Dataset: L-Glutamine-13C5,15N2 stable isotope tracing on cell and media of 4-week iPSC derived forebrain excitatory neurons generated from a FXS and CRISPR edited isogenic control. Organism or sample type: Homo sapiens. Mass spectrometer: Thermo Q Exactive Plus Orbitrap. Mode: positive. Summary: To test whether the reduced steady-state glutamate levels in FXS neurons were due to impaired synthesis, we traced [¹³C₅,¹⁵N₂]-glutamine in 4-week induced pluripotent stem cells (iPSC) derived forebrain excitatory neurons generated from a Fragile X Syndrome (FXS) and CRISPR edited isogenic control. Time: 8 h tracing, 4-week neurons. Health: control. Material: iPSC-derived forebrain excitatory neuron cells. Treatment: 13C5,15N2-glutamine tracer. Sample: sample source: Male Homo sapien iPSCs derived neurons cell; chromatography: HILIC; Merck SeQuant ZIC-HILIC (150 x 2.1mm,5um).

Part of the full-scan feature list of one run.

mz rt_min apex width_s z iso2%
258.243 15.53 5.4e4 27 - -
197.017 15.56 9.5e4 101 - -
96.958 15.56 5.7e4 25 - -
160.901 15.56 5.2e4 23 - -
240.143 15.56 5.1e4 35 - -
274.994 15.56 4.9e4 26 - -
197.092 15.56 4.0e4 10 - -
137.984 15.58 1.6e5 175 - -
173.117 15.58 5.7e4 42 - -
235.180 15.58 5.0e4 19 - -
214.253 15.58 3.6e4 12 - -
173.137 15.58 3.3e4 13 - -
161.092 15.60 5.8e4 29 - -
206.190 15.60 5.1e4 10 - -
103.132 15.60 4.5e4 17 - -
114.105 15.60 4.5e4 22 - -
196.126 15.60 3.8e4 14 - -
351.937 15.63 7.1e4 121 - -
221.023 15.63 5.4e4 20 - -
115.076 15.63 4.6e4 46 - -
273.960 15.63 4.2e4 19 - -
182.118 15.63 4.1e4 10 - -
582.272 15.65 6.5e4 33 - -
107.071 15.65 6.0e4 140 - -
135.081 15.65 5.5e4 29 - -
149.096 15.65 5.4e4 39 - -
181.108 15.65 5.1e4 13 - -
223.192 15.65 5.1e4 27 - -
191.093 15.65 4.1e4 14 - -
221.074 15.68 6.0e4 32 - -
438.841 15.68 5.7e4 95 - -
222.920 15.68 4.2e4 6 - -
112.040 15.68 3.9e4 10 - -
374.903 15.70 1.6e5 137 - -
198.001 15.70 5.5e4 53 - -
200.201 15.70 5.1e4 7 - -
209.154 15.70 4.4e4 23 - -
180.113 15.72 5.0e4 13 - -
141.077 15.72 4.2e4 13 - -
326.280 15.72 4.0e4 19 - -
